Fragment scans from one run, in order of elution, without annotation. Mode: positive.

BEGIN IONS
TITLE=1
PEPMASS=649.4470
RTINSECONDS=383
649.450 100
567.969 14
447.089 19
374.871 15
374.837 14
372.010 17
371.161 16
236.078 16
122.110 21
119.085 15
END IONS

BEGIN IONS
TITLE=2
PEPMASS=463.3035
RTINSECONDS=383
463.303 100
416.201 13
389.795 14
385.287 10
383.159 15
378.187 11
365.144 10
279.137 10
243.115 12
171.061 12
END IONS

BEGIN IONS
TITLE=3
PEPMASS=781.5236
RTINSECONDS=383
781.534 100
717.092 16
710.525 14
682.733 21
629.146 14
537.403 26
371.165 18
301.145 16
269.260 15
137.099 20
END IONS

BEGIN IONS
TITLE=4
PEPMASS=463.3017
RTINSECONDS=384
463.304 100
437.181 11
419.192 14
412.862 10
403.190 15
383.155 12
377.204 13
259.007 11
141.087 10
105.074 11
END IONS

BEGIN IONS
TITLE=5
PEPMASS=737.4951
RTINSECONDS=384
737.504 100
710.992 13
628.018 12
538.393 17
537.389 14
490.479 15
372.156 12
330.729 14
263.918 11
234.994 12
END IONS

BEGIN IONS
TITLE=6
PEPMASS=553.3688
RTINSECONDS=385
551.358 100
550.635 38
465.239 55
372.181 38
314.176 31
312.168 33
288.802 32
251.093 33
227.117 36
156.147 36
END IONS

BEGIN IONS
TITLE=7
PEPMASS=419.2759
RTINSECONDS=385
419.279 100
382.673 23
379.223 14
321.153 14
315.186 15
307.858 18
303.096 25
293.142 34
237.043 19
171.053 17
END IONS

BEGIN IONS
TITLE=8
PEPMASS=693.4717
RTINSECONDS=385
693.477 100
691.127 6
689.835 6
620.823 6
569.275 5
537.392 13
409.682 8
369.064 5
288.931 6
186.038 7
END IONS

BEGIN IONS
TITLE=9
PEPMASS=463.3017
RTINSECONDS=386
463.306 100
435.151 18
385.288 19
383.175 25
345.059 19
235.043 18
217.060 23
210.908 21
190.028 20
128.955 21
END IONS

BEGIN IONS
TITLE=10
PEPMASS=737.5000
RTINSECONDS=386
737.498 100
537.415 15
531.254 15
498.601 24
488.793 20
428.962 19
428.793 19
385.860 16
311.262 17
240.932 20
END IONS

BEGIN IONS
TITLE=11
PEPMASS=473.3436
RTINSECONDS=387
473.348 100
471.416 9
420.166 9
403.198 9
400.127 9
305.151 8
297.674 9
249.072 11
211.160 10
157.101 11
END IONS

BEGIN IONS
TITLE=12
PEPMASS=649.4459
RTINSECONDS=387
649.449 100
645.547 5
476.272 5
439.876 5
436.814 5
386.173 5
347.173 5
226.949 5
128.958 6
123.036 5
END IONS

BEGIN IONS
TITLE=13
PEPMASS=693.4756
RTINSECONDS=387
693.469 100
474.870 18
419.966 18
389.250 21
371.174 16
343.143 24
341.236 14
338.140 20
322.278 14
259.979 16
END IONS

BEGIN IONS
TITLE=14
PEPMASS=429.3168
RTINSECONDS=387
429.321 100
414.207 15
374.006 17
340.350 20
312.298 15
311.299 29
279.037 18
261.132 14
231.260 14
160.941 16
END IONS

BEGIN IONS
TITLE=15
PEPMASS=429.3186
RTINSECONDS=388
429.319 100
413.287 10
332.128 10
330.230 9
324.225 9
311.297 11
244.072 9
158.962 10
153.132 8
109.108 12
END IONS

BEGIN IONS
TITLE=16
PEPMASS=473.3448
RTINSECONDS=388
473.346 100
464.154 46
410.129 45
402.192 51
357.152 56
299.052 47
183.121 40
175.138 36
172.127 55
133.079 44
END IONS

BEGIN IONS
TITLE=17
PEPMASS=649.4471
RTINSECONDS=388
649.454 100
646.887 9
537.396 14
534.691 10
468.348 11
419.175 10
350.198 10
313.013 10
265.167 10
226.949 9
END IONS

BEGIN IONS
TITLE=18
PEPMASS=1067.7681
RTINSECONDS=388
556.364 23
555.375 33
554.376 50
553.377 100
553.026 21
354.959 22
314.185 19
313.184 66
227.123 19
135.005 21
END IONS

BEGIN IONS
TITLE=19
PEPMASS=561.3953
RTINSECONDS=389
561.399 100
559.427 5
371.159 4
347.759 4
328.132 4
313.312 4
313.122 5
212.858 4
189.039 6
132.989 5
END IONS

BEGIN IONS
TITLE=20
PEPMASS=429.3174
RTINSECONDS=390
429.317 100
396.849 51
373.159 41
325.347 39
311.293 83
309.278 43
287.164 50
270.159 38
217.104 42
133.063 37
END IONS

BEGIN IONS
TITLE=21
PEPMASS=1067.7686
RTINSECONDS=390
556.367 19
555.383 26
554.380 49
553.382 100
552.196 20
545.166 22
537.401 21
315.176 20
314.186 20
313.183 18
END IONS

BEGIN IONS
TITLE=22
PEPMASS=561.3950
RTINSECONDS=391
561.400 100
537.821 10
476.716 12
441.159 10
309.040 12
252.154 10
241.006 12
217.107 10
154.928 11
125.053 10
END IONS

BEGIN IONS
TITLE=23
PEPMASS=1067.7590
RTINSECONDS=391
784.971 12
555.383 14
554.383 38
553.371 100
551.408 17
537.390 21
314.197 12
313.181 16
269.097 13
119.921 12
END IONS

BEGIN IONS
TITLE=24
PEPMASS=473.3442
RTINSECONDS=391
473.345 100
440.774 8
357.883 9
342.951 7
341.033 10
275.865 8
222.233 7
181.096 7
175.157 8
172.109 9
END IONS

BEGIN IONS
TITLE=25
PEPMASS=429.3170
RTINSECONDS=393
429.321 100
407.494 10
397.166 8
382.233 9
341.121 10
332.122 16
327.138 8
317.115 10
311.299 20
298.247 10
END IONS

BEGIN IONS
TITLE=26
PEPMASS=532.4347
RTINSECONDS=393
530.402 79
487.324 67
431.365 67
420.782 70
281.296 76
243.118 73
172.146 74
156.145 67
144.022 100
104.996 67
END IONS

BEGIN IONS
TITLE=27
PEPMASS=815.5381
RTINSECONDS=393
550.649 19
538.397 73
537.399 100
476.146 25
375.412 22
324.167 22
216.989 23
206.975 21
170.993 18
129.993 18
END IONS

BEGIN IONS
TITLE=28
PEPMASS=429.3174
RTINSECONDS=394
429.321 100
412.369 8
339.220 8
327.123 10
312.297 15
311.295 19
272.963 9
163.960 8
146.962 10
111.080 8
END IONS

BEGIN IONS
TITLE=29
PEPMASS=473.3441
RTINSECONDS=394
473.347 100
440.118 7
435.907 7
420.778 11
356.720 10
268.265 8
219.002 11
211.145 9
184.900 13
107.087 9
END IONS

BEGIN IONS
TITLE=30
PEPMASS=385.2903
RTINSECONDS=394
385.290 100
336.232 12
291.773 12
265.083 10
224.876 17
184.889 17
158.970 11
153.054 21
END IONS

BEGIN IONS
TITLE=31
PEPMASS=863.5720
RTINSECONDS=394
538.398 35
537.389 100
500.438 38
444.811 34
432.854 32
369.875 32
350.274 44
349.227 32
197.019 35
143.042 37
END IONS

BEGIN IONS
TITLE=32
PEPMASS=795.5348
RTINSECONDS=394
795.543 100
563.180 15
539.368 14
486.345 15
453.195 16
443.767 17
357.792 16
281.136 13
172.917 18
156.946 18
END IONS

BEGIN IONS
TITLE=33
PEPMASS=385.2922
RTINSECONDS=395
385.296 100
383.312 8
355.334 10
255.957 9
249.059 9
196.093 10
189.036 11
181.045 9
163.099 11
162.942 8
END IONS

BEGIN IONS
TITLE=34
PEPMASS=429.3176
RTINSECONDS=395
429.321 100
348.253 13
311.300 19
302.182 13
294.065 10
277.102 9
226.964 10
196.165 13
184.889 10
168.088 15
END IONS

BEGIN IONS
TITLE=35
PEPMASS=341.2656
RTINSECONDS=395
341.263 100
253.001 38
236.988 38
216.985 44
198.119 30
177.127 46
145.968 27
144.962 36
110.973 42
97.072 37
END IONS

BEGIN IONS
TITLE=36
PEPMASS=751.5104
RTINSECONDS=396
751.519 100
748.316 5
733.300 5
702.021 6
609.327 6
597.661 5
596.397 5
580.302 6
238.107 7
135.003 6
END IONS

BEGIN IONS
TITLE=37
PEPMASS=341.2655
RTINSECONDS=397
297.138 100
269.146 98
234.997 79
232.760 10
216.998 69
209.197 67
144.962 69
END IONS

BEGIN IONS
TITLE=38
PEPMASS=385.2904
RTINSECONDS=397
385.294 100
309.197 17
225.192 16
221.157 14
204.071 13
203.108 13
184.976 11
END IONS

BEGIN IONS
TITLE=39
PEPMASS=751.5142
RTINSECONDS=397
751.514 100
724.632 10
546.295 9
537.386 31
493.866 10
442.279 10
425.309 14
268.947 9
235.132 9
234.958 9
END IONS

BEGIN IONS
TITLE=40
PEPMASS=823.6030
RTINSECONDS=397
539.400 23
538.399 87
537.396 100
536.119 9
520.002 9
462.744 9
391.313 11
390.306 10
309.207 14
301.210 8
END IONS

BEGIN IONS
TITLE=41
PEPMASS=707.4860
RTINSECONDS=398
707.495 100
612.859 9
542.710 7
537.393 17
503.452 8
408.816 7
341.191 6
311.286 7
300.920 6
235.917 8
END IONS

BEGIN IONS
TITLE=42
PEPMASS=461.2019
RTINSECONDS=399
397.167 36
396.664 23
383.168 19
382.667 37
367.658 21
342.140 17
341.130 66
333.131 100
332.123 18
326.121 17
END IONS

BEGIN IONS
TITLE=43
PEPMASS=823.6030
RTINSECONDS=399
599.390 20
551.168 21
538.394 60
537.507 18
537.390 100
409.235 19
311.251 25
309.166 33
305.140 25
148.921 26
END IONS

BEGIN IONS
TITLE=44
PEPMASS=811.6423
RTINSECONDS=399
539.401 22
538.396 26
537.392 100
420.847 22
371.155 31
297.244 21
275.266 22
241.900 22
226.949 30
138.084 29
END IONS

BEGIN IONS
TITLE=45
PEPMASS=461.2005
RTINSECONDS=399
396.664 48
382.666 22
377.130 17
367.655 22
355.149 17
341.126 55
334.134 33
333.132 100
332.122 19
326.121 19
END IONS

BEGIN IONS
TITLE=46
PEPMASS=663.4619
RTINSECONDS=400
663.467 100
615.231 5
609.720 6
602.952 5
557.540 5
510.164 5
463.275 5
309.936 4
240.969 5
226.892 6
END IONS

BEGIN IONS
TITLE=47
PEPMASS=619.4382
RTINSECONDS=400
619.440 100
578.355 3
578.323 3
577.344 8
537.387 7
419.036 3
409.162 4
371.162 5
249.213 3
240.958 6
END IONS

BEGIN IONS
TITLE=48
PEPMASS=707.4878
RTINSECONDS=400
655.913 64
539.368 36
538.395 100
537.392 76
452.233 41
342.906 57
298.337 43
261.160 36
226.955 36
124.082 61
END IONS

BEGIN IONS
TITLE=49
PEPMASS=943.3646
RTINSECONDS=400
943.356 24
539.405 24
538.407 34
537.390 59
509.908 27
427.224 28
426.218 48
425.215 100
420.174 24
371.171 28
END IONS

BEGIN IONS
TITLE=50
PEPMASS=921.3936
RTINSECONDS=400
789.978 87
677.970 100
545.968 49
537.398 71
454.904 37
431.943 60
380.876 39
377.218 38
319.960 56
247.930 46
END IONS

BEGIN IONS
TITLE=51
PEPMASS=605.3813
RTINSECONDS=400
541.371 31
539.285 30
538.403 38
537.392 100
404.902 30
255.101 34
209.125 33
162.939 29
155.111 30
128.071 46
END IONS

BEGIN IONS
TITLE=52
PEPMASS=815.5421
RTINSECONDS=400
540.387 34
538.399 59
537.395 100
536.455 36
438.801 35
428.233 33
419.782 36
306.898 34
302.140 34
253.879 41
END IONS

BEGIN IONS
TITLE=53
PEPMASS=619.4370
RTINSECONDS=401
619.437 100
577.340 4
559.680 3
537.397 10
532.966 4
437.234 4
413.145 3
409.144 7
242.958 10
240.959 6
END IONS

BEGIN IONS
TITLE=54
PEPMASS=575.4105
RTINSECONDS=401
575.412 100
556.070 3
507.336 3
489.338 3
465.178 3
394.206 4
351.730 5
320.850 4
246.206 4
222.943 4
END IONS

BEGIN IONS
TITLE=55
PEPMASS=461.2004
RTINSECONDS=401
397.167 42
382.665 46
375.133 32
368.662 38
353.131 34
341.125 76
333.136 100
332.125 51
317.117 34
236.929 33
END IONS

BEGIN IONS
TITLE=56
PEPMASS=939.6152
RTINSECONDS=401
539.386 11
537.387 20
426.218 27
425.216 100
425.171 15
424.163 19
422.232 14
369.154 18
365.199 29
156.950 9
END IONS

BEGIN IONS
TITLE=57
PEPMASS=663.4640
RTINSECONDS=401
663.464 100
609.867 35
537.377 31
403.153 36
402.303 26
379.777 31
353.352 33
305.199 28
230.999 31
145.861 27
END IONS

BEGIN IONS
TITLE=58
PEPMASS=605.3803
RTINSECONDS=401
562.339 19
539.383 20
537.400 100
537.072 20
503.974 24
451.996 23
385.176 19
372.175 22
266.839 20
226.960 26
END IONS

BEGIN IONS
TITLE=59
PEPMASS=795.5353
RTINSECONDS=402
795.536 100
537.396 84
534.387 40
490.717 45
366.202 37
363.935 32
357.129 37
263.090 33
245.232 48
234.951 33
END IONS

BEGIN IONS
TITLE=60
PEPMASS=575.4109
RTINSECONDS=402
575.413 100
537.580 3
393.202 4
247.094 3
240.961 10
216.992 3
196.943 3
180.935 4
143.022 3
120.938 3
END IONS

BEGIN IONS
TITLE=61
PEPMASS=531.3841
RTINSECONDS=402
531.389 100
529.310 8
484.144 8
450.711 7
385.182 8
259.099 7
161.029 8
143.017 21
128.964 7
115.020 7
END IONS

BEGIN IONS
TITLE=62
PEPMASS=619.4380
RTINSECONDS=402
619.441 100
577.360 22
537.403 27
409.150 30
373.162 15
242.965 16
240.961 45
234.982 15
186.947 19
172.062 18
END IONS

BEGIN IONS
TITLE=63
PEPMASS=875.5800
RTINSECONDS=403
540.403 22
538.596 16
538.397 41
537.391 100
365.155 18
362.191 43
361.178 61
332.846 18
190.124 16
189.129 32
END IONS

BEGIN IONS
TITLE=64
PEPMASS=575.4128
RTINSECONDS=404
575.413 100
489.347 12
411.142 10
265.287 11
240.954 12
233.125 9
228.216 12
222.949 11
185.943 9
168.936 10
END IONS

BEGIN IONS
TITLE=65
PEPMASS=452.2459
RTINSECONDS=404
248.023 35
221.072 32
221.024 100
193.033 47
180.018 64
179.017 61
165.000 98
163.942 32
134.104 43
133.029 61
END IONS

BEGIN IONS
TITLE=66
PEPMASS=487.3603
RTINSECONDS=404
487.359 100
451.176 8
437.179 7
403.654 8
390.428 8
370.457 7
355.169 8
339.172 7
263.950 7
234.080 10
END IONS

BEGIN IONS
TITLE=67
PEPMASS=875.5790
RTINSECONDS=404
538.413 68
537.393 100
365.152 16
364.201 17
362.185 24
362.176 25
361.180 49
226.946 16
219.096 16
197.976 17
END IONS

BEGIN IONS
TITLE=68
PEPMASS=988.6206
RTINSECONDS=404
769.203 49
538.390 70
537.396 81
475.232 72
474.230 100
473.100 53
466.764 52
465.716 44
440.820 50
133.065 52
END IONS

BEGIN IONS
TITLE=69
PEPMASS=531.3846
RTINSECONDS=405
531.389 100
529.384 16
355.270 16
268.232 16
250.963 16
216.985 16
184.886 20
143.017 39
133.033 14
115.022 16
END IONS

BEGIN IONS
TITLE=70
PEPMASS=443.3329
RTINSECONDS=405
443.333 100
441.321 14
363.970 11
261.135 14
253.014 12
237.270 14
234.985 11
217.990 12
169.114 12
120.930 19
END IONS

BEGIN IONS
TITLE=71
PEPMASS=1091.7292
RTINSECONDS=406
579.332 65
578.339 65
578.070 14
577.329 100
537.390 22
411.147 31
409.137 15
334.824 14
298.367 13
240.967 23
END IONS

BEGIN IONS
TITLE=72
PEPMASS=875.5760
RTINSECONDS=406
538.391 77
537.389 100
365.216 29
365.134 38
361.241 34
361.173 27
360.145 27
359.224 52
215.067 38
107.966 28
END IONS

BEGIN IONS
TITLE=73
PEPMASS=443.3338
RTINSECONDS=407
443.336 100
441.366 5
436.979 5
434.918 5
434.291 5
412.373 4
307.861 4
295.007 4
261.133 7
240.101 5
END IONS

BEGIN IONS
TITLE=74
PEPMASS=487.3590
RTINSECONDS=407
487.362 100
460.754 8
450.174 12
395.090 9
384.059 10
345.154 13
311.296 8
305.171 12
282.866 10
105.078 10
END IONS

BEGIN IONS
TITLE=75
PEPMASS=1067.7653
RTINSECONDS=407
555.363 42
554.369 40
553.373 100
537.478 15
537.384 49
535.035 19
397.118 17
349.018 15
315.853 15
263.210 14
END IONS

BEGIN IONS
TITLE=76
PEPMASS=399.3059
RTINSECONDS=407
399.308 100
396.452 17
342.114 19
311.300 15
291.120 19
273.108 19
258.076 31
218.116 18
185.073 19
155.054 18
END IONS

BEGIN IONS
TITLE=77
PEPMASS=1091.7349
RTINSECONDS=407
580.331 24
579.333 34
578.331 28
577.336 100
531.891 11
409.150 34
309.851 12
272.118 11
240.956 36
169.943 11
END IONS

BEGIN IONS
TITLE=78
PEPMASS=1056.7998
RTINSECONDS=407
540.398 18
539.397 48
538.397 98
537.396 100
END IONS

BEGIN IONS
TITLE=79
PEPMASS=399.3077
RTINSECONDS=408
399.312 100
311.286 9
273.101 8
258.082 8
257.906 9
242.081 8
242.073 10
240.895 9
226.886 8
127.848 12
END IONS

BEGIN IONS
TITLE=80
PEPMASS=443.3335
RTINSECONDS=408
443.333 100
392.089 25
386.216 20
350.172 25
344.186 23
326.184 16
290.900 27
177.967 24
138.061 14
95.088 34
END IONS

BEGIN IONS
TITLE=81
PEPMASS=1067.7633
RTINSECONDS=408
555.369 29
555.273 12
554.397 38
554.366 30
553.370 100
538.400 17
471.359 12
313.199 11
293.935 11
216.922 11
END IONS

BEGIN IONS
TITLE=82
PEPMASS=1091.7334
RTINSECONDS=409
580.920 18
580.343 25
579.334 78
578.342 54
577.333 100
409.152 21
385.168 17
244.962 33
242.956 20
240.962 34
END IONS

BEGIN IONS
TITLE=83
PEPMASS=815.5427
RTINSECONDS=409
613.046 16
539.395 18
538.405 30
537.389 100
498.574 18
355.274 16
289.063 21
269.819 19
243.146 17
198.993 16
END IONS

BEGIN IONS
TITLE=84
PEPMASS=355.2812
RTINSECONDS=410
355.280 100
352.092 32
291.005 53
250.818 38
236.271 40
190.149 53
162.952 40
157.021 45
149.130 43
138.862 57
END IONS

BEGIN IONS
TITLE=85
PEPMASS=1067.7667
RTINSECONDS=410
737.850 11
556.365 9
555.371 14
554.378 17
553.368 100
545.421 10
537.393 17
515.333 10
501.031 12
474.228 12
END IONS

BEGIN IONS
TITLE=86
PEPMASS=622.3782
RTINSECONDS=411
619.443 100
579.361 58
579.321 61
537.403 87
520.020 65
463.202 66
391.199 61
240.955 87
224.949 72
166.860 58
END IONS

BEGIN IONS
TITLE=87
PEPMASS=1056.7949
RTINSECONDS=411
540.399 19
539.398 62
538.400 100
537.396 98
END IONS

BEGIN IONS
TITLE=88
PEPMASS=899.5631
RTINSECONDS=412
540.237 20
539.406 20
538.387 53
537.394 100
419.672 27
387.176 23
385.262 30
385.180 56
369.794 23
342.877 28
END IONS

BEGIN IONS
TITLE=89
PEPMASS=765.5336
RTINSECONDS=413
765.531 100
538.393 19
537.404 26
478.782 17
396.176 15
366.039 14
259.943 17
249.091 15
224.125 16
121.011 20
END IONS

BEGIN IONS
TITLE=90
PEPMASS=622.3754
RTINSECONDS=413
579.341 51
577.371 66
538.397 63
537.397 48
453.509 71
411.144 65
386.189 58
262.133 46
242.956 100
188.946 48
END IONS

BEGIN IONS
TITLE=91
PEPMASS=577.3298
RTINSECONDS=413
577.338 100
575.408 67
484.285 47
371.976 42
240.958 71
240.151 45
224.951 52
222.949 40
177.164 37
168.944 39
END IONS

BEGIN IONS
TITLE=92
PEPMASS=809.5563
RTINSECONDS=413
809.560 100
537.396 46
521.152 59
385.161 57
366.062 49
355.282 43
304.887 60
290.198 51
200.905 51
158.968 54
END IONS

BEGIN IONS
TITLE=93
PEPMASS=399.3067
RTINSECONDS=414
399.311 100
387.234 11
283.252 11
272.106 11
261.750 19
259.071 13
199.140 17
163.130 12
156.989 14
97.895 12
END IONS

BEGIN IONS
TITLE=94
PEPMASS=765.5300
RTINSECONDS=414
765.533 100
638.215 38
538.374 41
537.397 63
396.191 36
324.170 33
312.190 32
252.131 44
250.185 37
133.083 38
END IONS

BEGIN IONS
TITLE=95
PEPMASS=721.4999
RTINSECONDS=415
721.504 100
706.922 9
688.600 9
539.603 11
500.460 10
461.737 12
461.707 11
419.659 10
396.656 10
278.090 11
END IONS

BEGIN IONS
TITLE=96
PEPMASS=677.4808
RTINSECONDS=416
677.478 100
666.038 10
607.362 8
595.074 8
544.993 9
537.390 14
385.199 8
284.059 8
215.940 10
180.951 11
END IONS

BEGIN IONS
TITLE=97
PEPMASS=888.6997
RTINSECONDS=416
782.027 25
749.382 23
538.394 32
537.398 100
397.312 24
378.158 23
375.306 84
374.302 100
374.147 21
329.242 27
END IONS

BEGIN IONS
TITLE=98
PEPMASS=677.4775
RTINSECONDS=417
677.483 100
625.467 5
538.390 6
537.385 19
532.103 5
481.240 5
308.805 4
275.111 6
208.070 5
185.995 5
END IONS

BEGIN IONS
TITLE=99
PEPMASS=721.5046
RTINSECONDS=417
721.498 100
719.429 24
573.461 18
410.149 15
283.108 17
278.851 19
261.074 21
247.917 17
226.958 16
97.099 21
END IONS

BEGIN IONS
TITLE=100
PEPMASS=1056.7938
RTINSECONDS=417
540.399 13
539.398 42
538.400 100
537.396 78
END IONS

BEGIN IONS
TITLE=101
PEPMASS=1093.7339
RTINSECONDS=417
581.317 13
580.341 38
579.336 43
578.332 21
577.334 100
412.146 12
409.147 52
242.957 17
241.962 13
240.962 20
END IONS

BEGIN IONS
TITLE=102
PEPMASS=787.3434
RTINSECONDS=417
787.338 100
643.247 46
512.261 42
396.198 82
385.176 42
282.120 42
264.092 67
240.108 46
211.116 42
123.113 53
END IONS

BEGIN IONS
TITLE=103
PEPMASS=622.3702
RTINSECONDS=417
620.451 51
620.386 65
580.342 76
579.339 51
537.400 87
513.956 50
411.147 62
337.832 47
242.957 100
241.962 53
END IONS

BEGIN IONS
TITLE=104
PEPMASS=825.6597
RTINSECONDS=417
539.399 38
538.391 100
537.389 89
490.162 35
369.305 34
312.250 57
311.262 37
240.901 34
130.054 39
107.964 40
END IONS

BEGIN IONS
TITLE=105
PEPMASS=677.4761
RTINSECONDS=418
677.480 100
636.320 11
538.378 12
376.322 10
331.109 11
330.114 11
329.127 12
262.919 12
252.830 12
162.934 10
END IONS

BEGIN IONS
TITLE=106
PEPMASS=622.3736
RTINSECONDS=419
620.470 34
579.324 100
578.340 40
538.398 46
537.391 90
331.200 36
242.958 45
240.960 63
226.970 40
149.015 39
END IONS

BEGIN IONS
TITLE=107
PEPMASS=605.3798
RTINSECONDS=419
603.428 32
557.634 46
540.399 32
538.390 77
537.398 100
523.716 35
518.786 36
371.154 33
144.091 33
135.077 44
END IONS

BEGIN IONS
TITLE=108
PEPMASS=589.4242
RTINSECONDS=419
589.430 100
587.423 3
586.302 3
493.869 3
372.059 3
309.336 4
228.164 3
121.063 3
113.100 3
106.957 4
END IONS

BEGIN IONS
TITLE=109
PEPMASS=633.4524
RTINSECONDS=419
633.458 100
631.584 11
537.405 9
496.101 9
376.665 9
359.850 9
302.150 13
291.096 10
216.986 9
194.921 10
END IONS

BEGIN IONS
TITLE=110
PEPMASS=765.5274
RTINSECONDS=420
765.531 100
698.417 27
691.271 19
538.399 33
537.394 42
427.026 19
328.135 18
250.174 22
158.960 20
143.012 18
END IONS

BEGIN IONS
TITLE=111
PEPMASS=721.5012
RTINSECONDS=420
721.502 100
647.934 8
537.390 14
475.268 11
324.267 8
282.174 8
252.953 11
243.950 13
183.104 10
175.952 8
END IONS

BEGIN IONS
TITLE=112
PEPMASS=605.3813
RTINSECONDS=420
603.461 15
540.410 23
539.393 16
538.391 25
537.392 100
437.919 17
413.209 18
170.145 14
158.970 19
134.944 19
END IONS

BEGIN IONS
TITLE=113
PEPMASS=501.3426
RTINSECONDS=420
501.344 100
499.285 22
486.173 19
362.880 22
310.689 21
214.113 21
162.903 26
139.079 43
132.986 24
132.166 28
END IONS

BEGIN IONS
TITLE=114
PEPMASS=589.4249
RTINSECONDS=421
589.430 100
587.274 6
549.673 9
527.805 7
511.671 6
314.186 8
229.146 6
228.011 8
184.890 13
123.935 6
END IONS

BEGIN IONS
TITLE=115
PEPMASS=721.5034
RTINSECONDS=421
721.501 100
718.996 18
712.691 19
607.711 15
541.422 19
538.410 18
537.409 31
537.368 18
515.112 18
420.214 21
END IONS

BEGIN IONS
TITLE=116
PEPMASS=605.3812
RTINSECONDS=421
570.362 17
540.403 22
539.402 22
538.395 42
537.396 100
369.217 18
327.094 15
259.170 17
162.931 16
155.069 19
END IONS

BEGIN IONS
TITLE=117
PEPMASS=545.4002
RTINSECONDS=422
545.402 100
509.140 6
230.997 6
220.995 7
216.990 7
196.958 6
180.946 11
164.935 10
162.938 12
123.117 6
END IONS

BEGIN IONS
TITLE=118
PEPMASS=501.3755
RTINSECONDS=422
501.377 100
499.343 11
427.109 7
364.882 7
316.671 6
302.774 7
281.817 8
227.957 7
181.085 8
104.949 8
END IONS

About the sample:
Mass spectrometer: maXis
Preparation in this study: Compounds diluted from 10 mM DMSO stock to 10 µM in methanol; Kinetex C18 column, 7 min water-acetonitrile gradient with 0.1% formic acid; maXis qTOF, positive ESI, data-dependent MS/MS.
This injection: run type: standard; method: Bruker maXis qTOF, positive ESI, C18 reversed phase LC-MS/MS
Dataset: NIH Natural Products Library
